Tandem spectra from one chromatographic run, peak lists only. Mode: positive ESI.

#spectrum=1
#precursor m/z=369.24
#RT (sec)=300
m/z	Int. [%]
369.2420	100.00
351.2314	23.56
333.2209	5.88
323.2365	6.32
305.2258	3.19
299.2000	1.82
269.1532	3.18
243.1377	14.90
227.1427	2.31
209.1322	2.32

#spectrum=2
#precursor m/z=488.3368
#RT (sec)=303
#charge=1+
m/z	Int. [%]
488.3367	100.00
470.3270	6.45
428.3154	61.72
410.3051	11.87
381.2784	10.68
271.2053	9.52
133.0860	3.87
89.0601	4.69

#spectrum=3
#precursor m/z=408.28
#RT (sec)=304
m/z	Int. [%]
408.2831	11.70
390.2715	39.06
372.2608	45.61
354.2503	100.00
336.2398	20.79
326.2555	5.87
308.2450	24.87
272.1739	4.62
244.1410	13.89
243.1377	6.88

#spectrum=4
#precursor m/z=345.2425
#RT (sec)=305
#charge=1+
m/z	Int. [%]
327.2316	89.94
309.2207	71.88
269.1896	94.82
175.1480	25.85
173.0960	97.31
161.0958	22.92
149.1324	37.06
147.0803	93.85
135.1168	90.48
121.0649	100.00

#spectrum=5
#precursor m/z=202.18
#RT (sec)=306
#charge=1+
m/z	Int. [%]
202.1800	39.99
184.1695	34.13
174.1852	100.00
156.1747	5.07

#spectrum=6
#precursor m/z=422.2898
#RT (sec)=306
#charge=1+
m/z	Int. [%]
422.2944	13.88
405.2631	65.53
387.2525	84.57
369.2419	100.00
351.2317	31.01
333.2204	6.26
323.2366	16.08
305.2267	5.20
269.1542	5.70
243.1376	14.29

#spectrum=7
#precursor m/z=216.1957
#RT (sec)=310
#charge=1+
m/z	Int. [%]
216.1956	52.10
198.1851	13.84
174.1851	100.00
156.1746	12.92
87.0445	7.34

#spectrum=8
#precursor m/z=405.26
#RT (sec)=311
m/z	Int. [%]
405.2642	22.49
387.2525	57.03
369.2419	100.00
359.2581	5.65
351.2314	44.58
341.2470	6.48
333.2206	11.17
323.2361	20.97
305.2253	8.44
243.1376	21.14

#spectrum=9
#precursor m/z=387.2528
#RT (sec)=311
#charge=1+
m/z	Int. [%]
387.2524	67.97
369.2417	100.00
351.2311	51.12
341.2459	7.06
341.1474	12.70
333.2206	15.75
323.2358	23.67
305.2249	7.28
243.1377	24.61
126.0915	7.31

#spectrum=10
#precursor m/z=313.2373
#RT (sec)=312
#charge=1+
m/z	Int. [%]
295.2265	100.00
277.2160	46.51
169.1220	12.34
147.1170	7.56
141.1275	14.38
133.1015	7.35
99.0806	9.83
95.0864	7.57
93.0705	7.43
85.0652	12.65

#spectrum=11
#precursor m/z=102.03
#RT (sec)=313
m/z	Int. [%]
88.0236	71.24
79.0184	100.00

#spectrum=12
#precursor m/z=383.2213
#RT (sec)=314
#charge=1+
m/z	Int. [%]
365.2102	55.22
347.1996	35.57
337.2155	100.00
319.2043	45.24
225.1275	28.05
187.0750	33.76
173.0960	44.80
171.0804	57.52
147.0804	24.63
135.0803	25.49

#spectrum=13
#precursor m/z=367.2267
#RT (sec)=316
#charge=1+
m/z	Int. [%]
367.2264	100.00
349.2156	29.61
331.2050	16.63
321.2207	31.01
187.1480	11.18
173.0959	21.29
171.0803	9.17
147.0803	21.18
135.0804	20.47
121.0649	22.75

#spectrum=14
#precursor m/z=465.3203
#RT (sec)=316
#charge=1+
m/z	Int. [%]
447.3114	25.29
429.2998	100.00
411.2892	59.33
401.3045	18.96
383.2936	41.06
365.2838	24.43
213.1634	15.47
133.0859	11.90
113.0962	9.00
89.0603	13.89

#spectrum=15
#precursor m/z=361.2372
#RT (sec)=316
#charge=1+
m/z	Int. [%]
361.2367	100.00
343.2261	36.21
325.2157	45.95
315.2313	52.29
307.2050	13.99
297.2208	96.09
285.1844	8.75
279.2091	9.48
269.1893	31.15
251.1799	9.62

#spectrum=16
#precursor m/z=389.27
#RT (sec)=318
m/z	Int. [%]
389.2671	79.98
372.2659	27.56
371.2574	92.29
354.2505	16.92
353.2467	100.00
335.2361	41.48
326.2557	24.21
317.2244	7.71
307.2405	8.52
147.1166	7.78

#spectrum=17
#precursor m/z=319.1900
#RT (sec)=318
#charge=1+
m/z	Int. [%]
319.1900	47.07
301.1794	74.27
291.1586	7.84
283.1688	38.87
273.1844	7.31
273.1485	7.70
203.1064	25.27
177.0909	9.38
165.0909	100.00
149.0959	10.66

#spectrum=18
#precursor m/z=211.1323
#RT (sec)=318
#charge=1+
m/z	Int. [%]
211.1324	42.87
193.1222	90.04
175.1117	17.10
165.1272	30.47
155.1065	10.33
151.1116	11.97
147.1167	100.00
137.0596	11.94
133.1011	52.05
105.0701	11.37

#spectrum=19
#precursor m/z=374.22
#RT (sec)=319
m/z	Int. [%]
356.2660	70.21
338.2554	4.71
297.1695	4.04
237.1482	100.00
177.1272	31.86
159.1167	4.38

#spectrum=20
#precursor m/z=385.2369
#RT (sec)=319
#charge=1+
m/z	Int. [%]
385.2369	30.54
367.2262	100.00
349.2155	40.14
331.2050	24.69
321.2207	35.79
173.0959	27.56
171.0803	23.33
147.0802	30.05
135.0803	17.63
121.0648	21.75

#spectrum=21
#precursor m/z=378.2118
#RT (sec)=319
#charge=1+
m/z	Int. [%]
301.1640	45.34
241.1431	10.27
181.1221	4.73
121.1013	100.00
93.0703	21.40
79.0548	19.58

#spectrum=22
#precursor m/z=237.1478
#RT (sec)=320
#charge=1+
m/z	Int. [%]
237.1481	71.24
191.1426	9.70
177.1272	100.00
159.1166	22.58
135.1168	29.69
131.0856	11.22
121.0649	11.22
119.0856	13.20
107.0858	13.85
93.0703	11.19

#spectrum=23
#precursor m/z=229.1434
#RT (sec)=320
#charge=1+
m/z	Int. [%]
211.1326	28.66
193.1222	100.00
175.1116	17.18
165.1273	26.59
151.0754	8.36
147.1167	77.29
137.0596	10.92
133.1012	46.29
123.1170	8.10
95.0860	8.18

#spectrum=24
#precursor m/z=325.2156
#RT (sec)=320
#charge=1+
m/z	Int. [%]
325.2160	100.00
307.2051	49.68
297.2192	5.78
267.1738	20.43
211.1117	6.23
197.0958	6.32
173.0959	39.50
171.0801	20.64
147.0802	28.52
111.0806	4.92

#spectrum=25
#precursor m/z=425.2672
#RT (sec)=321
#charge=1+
m/z	Int. [%]
425.2672	17.36
407.2573	100.00
389.2448	15.39
379.2629	18.02
372.2611	8.44
291.1740	8.06
265.1582	8.29
264.1510	7.31
173.0962	7.22
97.1015	8.69

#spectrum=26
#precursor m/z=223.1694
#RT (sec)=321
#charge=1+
m/z	Int. [%]
223.1684	100.00
205.1588	52.10
187.1479	59.81
163.1479	53.08
147.1165	41.85
121.1014	38.70
109.1016	66.80
107.0858	41.87
95.0861	70.56
81.0703	50.29

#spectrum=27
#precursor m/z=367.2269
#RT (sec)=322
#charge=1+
m/z	Int. [%]
367.2263	100.00
349.2155	22.67
331.2048	8.25
321.2207	55.76
309.1844	5.04
231.1376	48.80
213.1270	5.60
185.1322	14.25
173.0959	12.19
147.0803	12.90

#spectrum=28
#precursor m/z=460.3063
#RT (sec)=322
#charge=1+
m/z	Int. [%]
460.3053	100.00
442.2944	12.55
371.2575	29.86
353.2466	11.38
335.2362	7.54
325.2521	35.35
307.2415	4.07
147.1168	6.23
145.1007	4.01
90.0554	19.40

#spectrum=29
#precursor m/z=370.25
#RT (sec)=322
m/z	Int. [%]
370.2450	84.57
352.2347	27.86
352.1287	28.17
334.2238	21.24
324.1337	27.34
174.0993	63.92
173.0959	70.07
161.0957	10.16
148.0836	66.11
147.0803	100.00

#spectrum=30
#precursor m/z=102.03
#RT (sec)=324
m/z	Int. [%]
97.0289	4.78
88.0236	64.40
79.0184	100.00

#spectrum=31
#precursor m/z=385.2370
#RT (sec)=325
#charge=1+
m/z	Int. [%]
385.2366	100.00
367.2261	46.29
349.2153	14.55
331.2048	4.73
321.2207	16.28
231.1374	17.88
213.1272	12.13
173.0960	6.45
161.0960	4.07
147.0803	4.10

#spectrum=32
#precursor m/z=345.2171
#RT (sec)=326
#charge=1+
m/z	Int. [%]
345.2154	100.00
327.2338	2.93
285.1955	31.59
284.2006	11.69
219.0763	6.29
207.0756	2.31
206.0688	3.76
205.0601	2.30
147.0552	6.57
146.0601	4.07

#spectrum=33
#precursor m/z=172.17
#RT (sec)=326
m/z	Int. [%]
172.1693	100.00
148.9769	10.77
137.0545	0.83
130.9663	3.95
125.9612	1.54
107.9505	1.30
90.0745	0.79
89.0715	1.17

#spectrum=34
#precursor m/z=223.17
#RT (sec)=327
m/z	Int. [%]
223.1689	100.00
205.1586	39.62
187.1480	73.73
177.0545	45.56
163.1480	48.85
149.0232	80.66
109.1014	95.70
107.0858	39.55
95.0860	95.51
81.0704	82.81

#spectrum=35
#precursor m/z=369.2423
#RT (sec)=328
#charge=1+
m/z	Int. [%]
369.2420	100.00
351.2311	34.72
333.2203	11.34
323.2364	95.31
305.2257	10.26
209.1324	6.62
199.1481	8.56
145.1009	9.81
109.0651	6.56
97.0652	6.94

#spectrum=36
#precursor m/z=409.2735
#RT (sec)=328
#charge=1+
m/z	Int. [%]
409.2746	100.00
391.2616	13.84
325.1099	7.74
249.1845	17.58
225.1272	9.23
223.1687	10.68
187.1113	8.48
173.0959	26.49
171.0803	17.55
147.0804	30.54

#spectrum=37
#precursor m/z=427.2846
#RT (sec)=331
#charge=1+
m/z	Int. [%]
427.2845	20.53
409.2724	100.00
391.2608	17.72
381.2769	10.28
249.1847	9.69
187.1116	7.32
173.0960	15.10
171.0800	8.64
147.0802	13.66
133.0648	8.31

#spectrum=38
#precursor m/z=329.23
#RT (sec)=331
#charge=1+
m/z	Int. [%]
311.2213	37.06
293.2107	100.00
275.2000	38.23
265.2159	11.36
257.1887	4.70
247.2059	4.14
153.0910	4.49
121.1014	4.22
95.0859	4.44
81.0702	4.32

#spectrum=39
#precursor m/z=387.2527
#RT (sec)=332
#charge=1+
m/z	Int. [%]
369.2419	100.00
351.2312	30.29
333.2211	9.91
323.2365	47.34
311.2007	6.77
147.1167	9.74
109.0651	6.18
97.0651	9.43

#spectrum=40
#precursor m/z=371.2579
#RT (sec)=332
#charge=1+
m/z	Int. [%]
371.2580	100.00
353.2469	72.66
343.2628	11.19
335.2365	22.99
325.2517	15.20
307.2418	7.64
199.1482	4.43
177.1121	6.37
133.0859	14.00
89.0602	14.38

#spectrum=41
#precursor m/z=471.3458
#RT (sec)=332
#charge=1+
m/z	Int. [%]
471.3403	22.63
453.3369	60.60
435.3275	19.01
425.3407	62.60
407.3302	100.00
219.1738	20.98
205.1584	77.64
201.1635	59.77
189.1635	32.28
187.1480	21.85

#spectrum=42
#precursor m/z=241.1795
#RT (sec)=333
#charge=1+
m/z	Int. [%]
241.1794	100.00
223.1689	6.37
181.1585	32.54
177.1636	8.45
141.1273	41.28
123.1170	7.26
121.1013	8.84
107.0859	5.09
95.0858	6.96
81.0704	12.93

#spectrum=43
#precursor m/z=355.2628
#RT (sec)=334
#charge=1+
m/z	Int. [%]
355.2626	100.00
337.2521	16.02
319.2423	4.63
309.2570	13.26
259.1691	3.14
215.1791	4.00
161.1321	2.87
159.1166	5.43
147.1167	3.36
145.1011	3.41

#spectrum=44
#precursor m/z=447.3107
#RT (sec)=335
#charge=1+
m/z	Int. [%]
429.2995	100.00
411.2893	18.27
393.2785	5.41

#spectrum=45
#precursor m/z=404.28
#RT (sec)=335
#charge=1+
m/z	Int. [%]
404.2796	91.06
386.2686	100.00
368.2583	98.93
350.2475	89.16
342.2785	16.56
340.2636	22.74
332.2362	25.27
322.2525	97.56
252.1742	9.50
145.1007	12.65

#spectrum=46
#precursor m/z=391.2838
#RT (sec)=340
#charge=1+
m/z	Int. [%]
391.2838	38.06
373.2733	41.94
355.2626	100.00
337.2521	36.18
327.2677	6.35
319.2412	9.30
247.1693	5.10
167.0337	11.94
159.1167	6.51
149.0233	46.90

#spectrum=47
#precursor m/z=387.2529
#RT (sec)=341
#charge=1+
m/z	Int. [%]
369.2419	100.00
351.2314	46.31
333.2204	10.71
323.2364	63.43
305.2251	8.20
261.1841	7.58
201.1636	9.67
161.0958	6.79
147.1167	12.21
145.1010	11.02

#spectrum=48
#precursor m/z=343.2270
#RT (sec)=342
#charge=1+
m/z	Int. [%]
343.2292	33.42
325.2157	36.55
307.2054	16.11
297.2209	27.54
269.1896	47.73
173.0959	10.21
163.1480	19.96
147.0803	11.79
135.1168	35.01
121.0649	100.00

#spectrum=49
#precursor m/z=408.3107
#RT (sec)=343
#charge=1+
m/z	Int. [%]
391.2838	54.74
373.2733	100.00
355.2626	95.75
337.2521	29.05
319.2419	4.81

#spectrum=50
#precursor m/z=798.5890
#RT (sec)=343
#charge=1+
m/z	Int. [%]
408.3106	31.91
391.2838	100.00
373.2733	54.10
355.2628	37.08
337.2515	8.07
89.0602	4.24

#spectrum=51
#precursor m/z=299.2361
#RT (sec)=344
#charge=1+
m/z	Int. [%]
299.2363	100.00
281.2260	48.00
229.1587	6.30
203.1429	8.57
189.1635	9.32
179.1429	5.20
175.1479	5.87
149.1324	7.32
121.1012	5.62
95.0859	10.36

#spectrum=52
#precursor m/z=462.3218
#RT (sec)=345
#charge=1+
m/z	Int. [%]
462.3215	13.04
445.2942	10.19
427.2838	100.00
409.2731	20.56
391.2629	4.22
385.2208	4.22
325.2005	6.23
265.1802	4.77
205.1584	5.33
187.1479	4.77

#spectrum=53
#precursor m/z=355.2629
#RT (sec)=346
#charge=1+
m/z	Int. [%]
355.2628	100.00
337.2521	12.26
319.2414	2.26
309.2571	52.25
245.1536	2.74
215.1794	2.55
149.1324	4.66
145.1011	9.58

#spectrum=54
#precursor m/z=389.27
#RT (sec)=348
m/z	Int. [%]
389.2686	71.63
372.2299	9.56
371.2575	97.31
353.2469	60.25
335.2365	25.78
325.2521	100.00
229.1590	6.14
215.1794	9.97
147.1167	5.55
97.0653	4.93

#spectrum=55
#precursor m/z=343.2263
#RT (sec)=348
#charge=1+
m/z	Int. [%]
343.2274	14.43
325.2156	46.02
307.2052	100.00
267.1740	21.36
173.0960	11.43
171.0802	9.55
147.1167	19.34
147.0803	55.57
133.1011	10.73
121.0649	41.04

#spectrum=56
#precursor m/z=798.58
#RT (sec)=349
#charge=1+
m/z	Int. [%]
408.3105	6.98
391.2837	100.00
373.2732	38.79
355.2626	18.86
337.2523	4.73
309.2575	10.76

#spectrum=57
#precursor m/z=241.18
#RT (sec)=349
m/z	Int. [%]
241.1770	35.82
223.1689	26.15
181.1585	75.93
163.1479	61.33
125.0962	100.00
123.1169	25.20
121.1012	30.88
107.0858	32.84
95.0858	35.55
81.0704	60.50

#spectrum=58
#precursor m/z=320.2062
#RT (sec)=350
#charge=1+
m/z	Int. [%]
243.1588	45.39
183.1378	14.21
123.1169	100.00
81.0704	22.30

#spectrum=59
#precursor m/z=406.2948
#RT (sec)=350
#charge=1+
m/z	Int. [%]
406.2950	4.13
389.2681	45.46
371.2577	100.00
353.2469	12.76
335.2364	4.56
325.2522	35.25

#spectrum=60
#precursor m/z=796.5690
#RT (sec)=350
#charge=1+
m/z	Int. [%]
407.2976	12.03
406.2950	65.97
391.2827	53.32
390.2711	17.94
389.2682	100.00
373.2708	28.96
372.2618	18.07
371.2577	81.01
355.2631	10.68
325.2523	17.36

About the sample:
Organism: Homo sapiens
Instrument: Q Exactive
Run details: method: Q Exactive; material: feces
Data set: AMG SeedGrant
